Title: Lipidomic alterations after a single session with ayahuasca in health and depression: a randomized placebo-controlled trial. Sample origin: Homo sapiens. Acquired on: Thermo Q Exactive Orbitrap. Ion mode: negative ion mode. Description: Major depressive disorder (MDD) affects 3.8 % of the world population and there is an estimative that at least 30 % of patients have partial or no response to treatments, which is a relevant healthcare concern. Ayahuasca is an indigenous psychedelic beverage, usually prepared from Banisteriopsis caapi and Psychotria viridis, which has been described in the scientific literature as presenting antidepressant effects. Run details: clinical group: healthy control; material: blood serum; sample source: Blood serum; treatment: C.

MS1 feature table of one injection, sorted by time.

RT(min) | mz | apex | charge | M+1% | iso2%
8.52 | 718.4640 | 2.0e5 | - | - | -
8.52 | 243.1237 | 1.9e5 | - | - | -
8.52 | 522.2823 | 1.1e5 | - | - | -
8.53 | 423.3842 | 3.4e5 | - | - | -
8.53 | 592.3213 | 2.0e5 | - | - | -
8.53 | 141.0615 | 1.8e5 | - | - | -
8.53 | 225.1134 | 1.4e5 | - | - | -
8.53 | 234.9756 | 1.2e5 | - | - | -
8.54 | 229.1080 | 2.0e5 | - | - | -
8.54 | 285.2072 | 1.6e5 | - | - | -
8.54 | 387.2034 | 1.6e5 | - | - | -
8.54 | 287.0445 | 1.5e5 | - | - | -
8.54 | 367.2609 | 1.3e5 | - | - | -
8.54 | 257.2123 | 1.2e5 | - | - | -
8.55 | 391.3055 | 3.6e5 | - | - | -
8.55 | 271.1190 | 2.5e5 | - | - | -
8.55 | 463.2929 | 2.5e5 | - | - | -
8.55 | 565.3787 | 2.0e5 | - | - | -
8.57 | 146.0247 | 2.3e5 | - | - | -
8.57 | 217.0883 | 1.8e5 | - | - | -
8.57 | 178.0954 | 1.8e5 | - | - | -
8.57 | 213.0152 | 1.6e5 | - | - | -
8.57 | 314.9803 | 1.5e5 | - | - | -
8.58 | 417.3407 | 4.1e5 | - | - | -
8.58 | 202.0294 | 3.7e5 | - | - | -
8.58 | 141.0123 | 3.0e5 | - | - | -
8.58 | 593.5152 | 2.6e5 | - | - | -
8.58 | 282.2521 | 2.4e5 | - | - | -
8.58 | 116.0799 | 1.5e5 | - | - | -
8.59 | 414.8866 | 3.0e5 | - | - | -
8.59 | 336.9101 | 1.7e5 | - | - | -
8.59 | 157.0505 | 1.5e5 | - | - | -
8.59 | 269.1395 | 1.4e5 | - | - | -
8.60 | 228.0455 | 2.2e5 | - | - | -
8.60 | 300.2626 | 2.1e5 | - | - | -
8.60 | 141.0920 | 1.5e5 | - | - | -
8.61 | 515.2810 | 4.6e5 | - | - | -
8.61 | 141.0224 | 3.9e5 | - | - | -
8.61 | 547.2954 | 3.9e5 | 1 | 58 | -
8.61 | 139.0070 | 3.8e5 | - | - | -
8.61 | 100.9336 | 3.0e5 | - | - | -
8.61 | 681.3023 | 2.8e5 | - | - | -
8.61 | 629.3013 | 2.4e5 | - | - | -
8.61 | 211.1339 | 2.4e5 | - | - | -
8.61 | 811.5434 | 2.2e5 | - | - | -
8.61 | 330.8926 | 2.1e5 | - | - | -
8.61 | 116.5792 | 2.0e5 | - | - | -
8.61 | 301.1295 | 1.2e5 | - | - | -
8.63 | 521.2773 | 4.5e5 | - | - | -
8.63 | 565.2674 | 3.6e5 | - | - | -
8.63 | 255.1238 | 2.5e5 | - | - | -
8.63 | 640.2647 | 2.0e5 | - | - | -
8.63 | 173.0818 | 1.9e5 | - | - | -
8.63 | 168.0301 | 1.8e5 | - | - | -
8.63 | 317.1966 | 1.4e5 | - | - | -
8.64 | 484.2644 | 5.3e5 | - | - | -
8.64 | 454.2916 | 4.7e5 | - | - | -
8.64 | 391.3155 | 4.5e5 | - | - | -
8.64 | 647.5103 | 4.4e5 | - | - | -
8.64 | 445.2666 | 4.1e5 | - | - | -
8.64 | 292.9461 | 4.1e5 | - | - | -
8.64 | 141.0112 | 3.9e5 | - | - | -
8.64 | 853.5361 | 3.8e5 | - | - | -
8.64 | 731.4774 | 3.7e5 | - | - | -
8.64 | 913.5565 | 3.5e5 | - | - | -
8.64 | 663.5287 | 2.9e5 | - | - | -
8.64 | 537.4880 | 2.8e5 | - | - | -
8.64 | 633.4940 | 2.6e5 | - | - | -
8.64 | 411.3483 | 2.3e5 | - | - | -
8.64 | 203.9907 | 2.1e5 | - | - | -
8.64 | 931.5680 | 2.1e5 | - | - | -
8.64 | 517.2796 | 1.9e5 | - | - | -
8.64 | 215.1289 | 1.9e5 | - | - | -
8.64 | 794.5700 | 1.9e5 | - | - | -
8.64 | 351.2515 | 1.7e5 | - | - | -
8.64 | 270.2521 | 1.7e5 | - | - | -
8.64 | 334.9931 | 1.6e5 | - | - | -
8.64 | 125.0431 | 1.3e5 | - | - | -
8.65 | 659.5497 | 5.2e5 | - | - | -
8.65 | 217.0137 | 3.6e5 | - | - | -
8.65 | 360.9769 | 2.9e5 | - | - | -
8.65 | 243.1238 | 2.3e5 | - | - | -
8.65 | 691.3389 | 2.2e5 | - | - | -
8.65 | 298.1565 | 2.2e5 | - | - | -
8.65 | 495.3175 | 2.1e5 | - | - | -
8.65 | 509.3342 | 1.9e5 | - | - | -
8.65 | 408.2862 | 1.9e5 | - | - | -
8.65 | 323.2203 | 1.8e5 | - | - | -
8.65 | 118.9182 | 1.7e5 | - | - | -
8.65 | 227.1291 | 1.6e5 | - | - | -
8.65 | 168.0196 | 1.5e5 | - | - | -
8.65 | 475.2537 | 1.5e5 | - | - | -
8.66 | 542.3004 | 3.9e5 | - | - | -
8.66 | 463.3283 | 3.0e5 | - | - | -
8.66 | 401.2187 | 2.7e5 | - | - | -
8.66 | 816.5761 | 2.5e5 | - | - | -
8.66 | 319.0336 | 2.0e5 | - | - | -
8.66 | 318.9951 | 1.7e5 | - | - | -
8.67 | 396.9310 | 3.9e5 | - | - | -
8.67 | 224.0233 | 1.5e5 | - | - | -
8.69 | 660.5533 | 2.7e5 | 1 | 51 | -
8.69 | 387.2031 | 2.2e5 | - | - | -
8.69 | 183.0329 | 2.1e5 | - | - | -
8.69 | 234.1578 | 2.1e5 | - | - | -
8.69 | 358.9455 | 1.5e5 | - | - | -
8.69 | 217.0903 | 1.5e5 | - | - | -
8.70 | 835.5346 | 3.0e5 | - | - | -
8.70 | 215.0098 | 2.1e5 | - | - | -
8.70 | 194.9886 | 2.0e5 | - | - | -
8.70 | 259.1552 | 1.8e5 | - | - | -
8.70 | 383.2806 | 1.4e5 | - | - | -
8.70 | 215.1653 | 1.1e5 | - | - | -
8.71 | 118.9695 | 2.5e5 | - | - | -
8.71 | 140.9724 | 1.9e5 | - | - | -
8.71 | 239.1288 | 1.6e5 | - | - | -
8.71 | 390.2958 | 1.6e5 | - | - | -
8.71 | 141.0626 | 1.3e5 | - | - | -
8.72 | 465.5836 | 4.4e5 | - | - | -
8.72 | 687.5417 | 2.7e5 | - | - | -
8.72 | 441.0176 | 2.7e5 | - | - | -
8.72 | 137.0245 | 2.2e5 | - | - | -
8.72 | 224.9929 | 1.9e5 | - | - | -
8.72 | 173.1180 | 1.7e5 | - | - | -
8.73 | 355.0104 | 3.5e5 | - | - | -
8.73 | 269.2123 | 3.1e5 | - | - | -
8.73 | 372.3039 | 3.0e5 | - | - | -
8.73 | 495.4418 | 1.9e5 | - | - | -
8.73 | 156.9984 | 1.9e5 | - | - | -
8.73 | 257.1031 | 1.8e5 | - | - | -
8.75 | 545.2839 | 4.8e5 | - | - | -
8.75 | 671.2959 | 4.7e5 | - | - | -
8.75 | 116.3283 | 3.9e5 | - | - | -
8.75 | 717.4623 | 3.7e5 | - | - | -
8.75 | 681.3022 | 3.1e5 | - | - | -
8.75 | 776.6155 | 2.7e5 | - | - | -
8.75 | 931.5133 | 2.5e5 | - | - | -
8.75 | 473.2821 | 2.4e5 | - | - | -
8.75 | 299.1495 | 2.2e5 | - | - | -
8.75 | 364.9857 | 2.2e5 | - | - | -
8.75 | 434.9327 | 2.2e5 | - | - | -
8.75 | 343.1761 | 2.1e5 | - | - | -
8.75 | 745.4939 | 2.1e5 | - | - | -
8.75 | 345.1555 | 1.9e5 | - | - | -
8.75 | 287.0444 | 1.8e5 | - | - | -
8.76 | 242.1762 | 3.8e5 | - | - | -
8.76 | 487.2896 | 3.5e5 | - | - | -
8.76 | 621.2986 | 3.2e5 | - | - | -
8.76 | 605.2504 | 3.0e5 | - | - | -
8.76 | 437.0253 | 2.7e5 | - | - | -
8.76 | 675.5418 | 2.6e5 | - | - | -
8.76 | 698.3295 | 2.2e5 | - | - | -
8.76 | 371.1699 | 1.8e5 | - | - | -
8.76 | 818.5911 | 1.7e5 | - | - | -
8.76 | 294.1793 | 1.1e5 | - | - | -
8.77 | 465.2534 | 4.1e5 | - | - | -
8.77 | 529.2690 | 3.2e5 | - | - | -
8.77 | 314.9800 | 1.9e5 | - | - | -
8.77 | 176.9810 | 1.8e5 | - | - | -
8.77 | 431.2275 | 1.7e5 | - | - | -
8.77 | 732.4806 | 1.6e5 | - | - | -
8.78 | 621.2619 | 3.0e5 | - | - | -
8.78 | 336.9644 | 2.0e5 | - | - | -
8.78 | 227.1654 | 1.7e5 | - | - | -
8.79 | 137.0275 | 5.0e5 | - | - | -
8.79 | 525.3093 | 3.5e5 | - | - | -
8.79 | 407.2939 | 2.5e5 | - | - | -
8.79 | 967.5525 | 2.4e5 | - | - | -
8.79 | 509.3157 | 1.7e5 | - | - | -
8.79 | 843.5915 | 1.6e5 | - | - | -
8.81 | 480.3250 | 5.0e5 | - | - | -
8.81 | 691.5605 | 4.7e5 | - | - | -
8.81 | 580.3390 | 3.6e5 | - | - | -
8.81 | 151.0399 | 3.1e5 | - | - | -
8.81 | 793.5681 | 3.0e5 | - | - | -
8.81 | 495.3179 | 2.5e5 | - | - | -
8.81 | 466.5747 | 2.3e5 | - | - | -
8.81 | 203.0294 | 2.3e5 | - | - | -
8.81 | 561.3254 | 2.1e5 | - | - | -
8.81 | 449.0991 | 1.8e5 | - | - | -
8.81 | 200.9452 | 1.7e5 | - | - | -
8.81 | 699.4688 | 1.6e5 | - | - | -
8.82 | 814.5606 | 4.5e5 | 1 | 53 | -
8.82 | 767.2857 | 2.0e5 | - | - | -
8.82 | 203.9907 | 1.9e5 | - | - | -
8.83 | 327.2539 | 2.4e5 | - | - | -
8.83 | 394.9811 | 2.2e5 | - | - | -
8.83 | 665.3174 | 2.0e5 | - | - | -
8.83 | 252.9789 | 1.6e5 | - | - | -
8.83 | 243.1603 | 1.5e5 | - | - | -
8.84 | 497.3161 | 3.9e5 | - | - | -
8.84 | 616.2724 | 3.8e5 | - | - | -
8.84 | 141.0233 | 3.8e5 | - | - | -
8.84 | 238.9894 | 3.0e5 | - | - | -
8.84 | 144.1110 | 2.9e5 | - | - | -
8.84 | 180.0667 | 1.8e5 | - | - | -
8.84 | 112.0016 | 1.7e5 | - | - | -
8.84 | 801.2619 | 1.5e5 | - | - | -
8.85 | 285.2707 | 2.7e5 | - | - | -
8.85 | 209.9691 | 2.4e5 | - | - | -
8.85 | 581.5155 | 2.3e5 | - | - | -
8.85 | 156.9985 | 2.1e5 | - | - | -
8.85 | 588.3067 | 2.0e5 | - | - | -
8.85 | 173.0818 | 1.9e5 | - | - | -
8.85 | 393.1708 | 1.7e5 | - | - | -
8.85 | 227.1290 | 1.4e5 | - | - | -
8.85 | 209.0043 | 1.4e5 | - | - | -
8.87 | 408.2864 | 2.4e5 | - | - | -
8.87 | 298.1564 | 2.2e5 | - | - | -
8.87 | 270.2525 | 2.0e5 | - | - | -
8.87 | 280.9740 | 1.7e5 | - | - | -
8.87 | 566.3797 | 1.4e5 | - | - | -
8.87 | 116.9209 | 1.2e5 | - | - | -
8.88 | 421.2999 | 2.2e5 | - | - | -
8.88 | 228.0454 | 2.2e5 | - | - | -
8.88 | 283.1914 | 2.0e5 | - | - | -
8.88 | 549.2956 | 2.0e5 | - | - | -
8.88 | 914.5572 | 1.7e5 | - | - | -
8.88 | 125.0971 | 1.5e5 | - | - | -
8.88 | 141.0920 | 1.5e5 | - | - | -
8.88 | 496.3406 | 1.5e5 | - | - | -
8.88 | 354.0143 | 1.5e5 | - | - | -
8.89 | 551.3430 | 2.5e5 | - | - | -
8.89 | 116.9286 | 2.2e5 | - | - | -
8.89 | 300.2628 | 1.8e5 | - | - | -
8.89 | 442.9794 | 1.7e5 | - | - | -
8.90 | 325.3112 | 4.5e5 | - | - | -
8.90 | 123.9020 | 2.2e5 | - | - | -
8.90 | 629.3392 | 2.1e5 | - | - | -
8.90 | 216.9178 | 2.1e5 | - | - | -
8.90 | 318.9951 | 1.9e5 | - | - | -
8.90 | 116.0800 | 1.5e5 | - | - | -
8.90 | 157.0504 | 1.4e5 | - | - | -
8.91 | 853.5357 | 2.6e5 | - | - | -
8.91 | 366.2702 | 2.5e5 | - | - | -
8.91 | 215.0099 | 2.0e5 | - | - | -
8.91 | 695.2460 | 1.9e5 | - | - | -
8.91 | 300.0808 | 1.6e5 | - | - | -
8.91 | 156.0050 | 1.6e5 | - | - | -
8.91 | 255.9489 | 1.6e5 | - | - | -
8.91 | 213.0153 | 1.6e5 | - | - | -
8.91 | 315.1811 | 1.4e5 | - | - | -
8.91 | 234.9755 | 1.3e5 | - | - | -
8.92 | 465.3611 | 4.4e5 | - | - | -
8.92 | 245.1029 | 1.8e5 | - | - | -
8.94 | 563.2751 | 4.4e5 | - | - | -
8.94 | 519.3488 | 3.4e5 | - | - | -
8.94 | 299.1864 | 2.4e5 | - | - | -
8.94 | 259.1187 | 1.8e5 | - | - | -
8.94 | 773.5327 | 1.6e5 | - | - | -
8.94 | 116.4532 | 1.6e5 | - | - | -
8.95 | 141.0616 | 2.2e5 | - | - | -
8.95 | 217.0882 | 2.0e5 | - | - | -
8.95 | 101.0607 | 1.6e5 | - | - | -
8.96 | 382.0122 | 2.4e5 | - | - | -
8.96 | 681.3012 | 2.4e5 | - | - | -
8.96 | 345.1555 | 1.7e5 | - | - | -
8.97 | 465.0483 | 4.7e5 | - | - | -
8.97 | 445.2668 | 3.6e5 | - | - | -
8.97 | 407.2935 | 2.7e5 | - | - | -
8.97 | 625.2865 | 2.3e5 | - | - | -
8.97 | 415.2331 | 2.3e5 | - | - | -
8.97 | 585.2772 | 2.2e5 | - | - | -
8.97 | 279.0389 | 2.1e5 | - | - | -
8.97 | 112.9822 | 2.0e5 | - | - | -
8.97 | 298.2466 | 1.9e5 | - | - | -
8.98 | 466.0470 | 2.6e5 | - | - | -
8.98 | 116.5792 | 2.1e5 | - | - | -
8.98 | 173.1182 | 1.6e5 | - | - | -
8.98 | 197.9629 | 1.3e5 | - | - | -
9.00 | 693.2470 | 5.3e5 | 1 | 68 | -
9.00 | 217.0137 | 4.0e5 | - | - | -
9.00 | 637.3055 | 3.3e5 | - | - | -
9.00 | 364.9855 | 2.5e5 | - | - | -
9.00 | 913.5558 | 2.3e5 | - | - | -
9.00 | 633.4942 | 2.3e5 | - | - | -
9.00 | 396.9834 | 2.1e5 | - | - | -
9.00 | 567.2243 | 2.1e5 | - | - | -
9.00 | 375.1662 | 1.8e5 | - | - | -
9.00 | 403.1968 | 1.4e5 | - | - | -
9.01 | 595.2761 | 4.6e5 | - | - | -
9.01 | 141.0111 | 3.2e5 | - | - | -
9.01 | 156.9986 | 1.9e5 | - | - | -
9.01 | 487.2091 | 1.8e5 | - | - | -
9.01 | 196.9942 | 1.5e5 | - | - | -
9.02 | 767.2871 | 2.3e5 | - | - | -
9.02 | 577.5209 | 2.1e5 | - | - | -
9.02 | 470.3088 | 2.0e5 | - | - | -
9.02 | 375.2026 | 1.7e5 | - | - | -
9.02 | 127.9964 | 1.5e5 | - | - | -
9.03 | 544.2312 | 4.0e5 | - | - | -
9.03 | 548.2982 | 3.6e5 | - | - | -
9.03 | 931.5673 | 3.1e5 | - | - | -
9.03 | 621.2077 | 2.8e5 | - | - | -
9.03 | 603.3065 | 2.7e5 | - | - | -
9.03 | 302.9989 | 2.0e5 | - | - | -
9.03 | 433.3162 | 1.9e5 | - | - | -
9.03 | 718.4629 | 1.8e5 | - | - | -
9.03 | 137.0244 | 1.5e5 | - | - | -
9.04 | 171.0662 | 1.4e5 | - | - | -
9.06 | 466.3372 | 4.8e5 | - | - | -
9.06 | 465.5821 | 4.8e5 | - | - | -
9.06 | 239.1288 | 2.7e5 | - | - | -
9.06 | 776.6147 | 2.0e5 | - | - | -
9.06 | 407.1864 | 1.7e5 | - | - | -
9.06 | 581.5158 | 1.6e5 | - | - | -
9.06 | 407.2651 | 1.5e5 | - | - | -
9.06 | 336.9097 | 1.5e5 | - | - | -
9.06 | 387.3289 | 1.2e5 | - | - | -
9.07 | 695.2465 | 2.0e5 | - | - | -
9.07 | 529.2694 | 1.7e5 | - | - | -
9.07 | 204.0262 | 1.6e5 | - | - | -
9.07 | 211.1339 | 1.6e5 | - | - | -
9.07 | 127.0400 | 1.6e5 | - | - | -
9.07 | 442.9794 | 1.5e5 | - | - | -
9.07 | 116.4533 | 1.4e5 | - | - | -
9.07 | 270.2519 | 1.3e5 | - | - | -
9.08 | 582.3766 | 4.0e5 | - | - | -
9.08 | 304.9642 | 3.8e5 | - | - | -
9.08 | 492.2466 | 3.2e5 | - | - | -
9.08 | 370.8686 | 2.3e5 | - | - | -
9.08 | 741.2961 | 2.3e5 | - | - | -
9.08 | 548.3149 | 2.2e5 | - | - | -
9.08 | 209.9688 | 2.0e5 | - | - | -
9.08 | 327.1451 | 1.9e5 | - | - | -
9.09 | 855.5918 | 3.9e5 | - | - | -
9.09 | 839.5737 | 2.9e5 | - | - | -
9.09 | 681.3018 | 2.7e5 | - | - | -
9.09 | 135.0451 | 2.7e5 | - | - | -
9.09 | 116.2039 | 2.2e5 | - | - | -
9.09 | 187.0976 | 2.0e5 | - | - | -
9.09 | 408.2864 | 1.9e5 | - | - | -
9.09 | 331.1763 | 1.7e5 | - | - | -
9.09 | 448.2911 | 1.7e5 | - | - | -
9.09 | 173.0818 | 1.6e5 | - | - | -
9.09 | 629.3000 | 1.3e5 | - | - | -
9.10 | 545.2282 | 2.7e5 | - | - | -
9.10 | 431.2281 | 2.1e5 | - | - | -
9.10 | 156.9984 | 2.0e5 | - | - | -
9.10 | 562.2884 | 1.9e5 | - | - | -
9.10 | 285.2073 | 1.6e5 | - | - | -
9.10 | 217.1081 | 1.4e5 | - | - | -
9.12 | 369.3007 | 2.5e5 | - | - | -
9.12 | 597.2181 | 2.3e5 | - | - | -
9.12 | 794.5709 | 2.0e5 | - | - | -
9.12 | 496.3407 | 1.8e5 | - | - | -
9.12 | 243.1600 | 1.7e5 | - | - | -
9.12 | 298.1565 | 1.7e5 | - | - | -
9.12 | 253.1446 | 1.6e5 | - | - | -
9.12 | 826.5975 | 1.4e5 | - | - | -
9.13 | 510.3534 | 2.5e5 | - | - | -
9.13 | 625.2345 | 2.0e5 | - | - | -
9.14 | 377.0035 | 2.4e5 | - | - | -
9.14 | 509.3156 | 2.0e5 | - | - | -
9.14 | 449.0987 | 2.0e5 | - | - | -
9.14 | 461.2402 | 1.7e5 | - | - | -
9.14 | 535.3863 | 1.7e5 | - | - | -
9.15 | 586.3337 | 3.7e5 | - | - | -
9.15 | 365.0315 | 2.4e5 | - | - | -
9.15 | 517.2796 | 2.2e5 | - | - | -
9.15 | 140.9723 | 1.7e5 | - | - | -
9.16 | 549.2951 | 2.3e5 | - | - | -
9.16 | 635.5625 | 1.4e5 | - | - | -
9.18 | 465.2630 | 4.7e5 | - | - | -
9.18 | 187.0975 | 2.5e5 | - | - | -
9.18 | 216.9175 | 2.3e5 | - | - | -
9.18 | 460.3306 | 2.2e5 | - | - | -
9.18 | 276.9314 | 2.1e5 | - | - | -
9.18 | 228.0455 | 1.7e5 | - | - | -
9.19 | 381.3737 | 3.6e5 | - | - | -
9.19 | 787.5972 | 3.5e5 | 1 | 76 | -
9.19 | 778.5885 | 1.9e5 | - | - | -
9.19 | 216.9889 | 1.8e5 | - | - | -
9.19 | 642.2630 | 1.8e5 | - | - | -
9.19 | 340.3296 | 1.7e5 | - | - | -
9.19 | 407.2944 | 1.5e5 | - | - | -
9.19 | 433.2084 | 1.4e5 | - | - | -
9.20 | 686.5686 | 2.4e5 | - | - | -
9.20 | 248.0800 | 1.7e5 | - | - | -
9.20 | 345.1556 | 1.7e5 | - | - | -
9.20 | 503.2860 | 1.6e5 | - | - | -
9.20 | 127.9965 | 1.4e5 | - | - | -
9.20 | 259.1188 | 1.3e5 | - | - | -
9.20 | 387.2676 | 1.2e5 | - | - | -
9.20 | 385.2600 | 1.0e5 | - | - | -
9.21 | 693.3015 | 3.4e5 | - | - | -
9.21 | 203.0296 | 2.7e5 | - | - | -
9.21 | 174.9924 | 2.5e5 | - | - | -
9.21 | 441.0180 | 2.3e5 | - | - | -
9.21 | 113.0608 | 2.2e5 | - | - | -
9.21 | 465.2445 | 2.0e5 | - | - | -
9.21 | 442.9797 | 1.9e5 | - | - | -
9.21 | 148.9700 | 1.8e5 | - | - | -
9.21 | 299.1864 | 1.6e5 | - | - | -
9.21 | 371.2077 | 1.4e5 | - | - | -
9.21 | 742.2993 | 1.2e5 | - | - | -
9.22 | 339.3267 | 4.4e5 | - | - | -
9.22 | 314.9802 | 2.6e5 | - | - | -
9.22 | 579.5349 | 2.4e5 | - | - | -
9.22 | 227.1653 | 2.1e5 | - | - | -
9.22 | 180.0666 | 1.9e5 | - | - | -
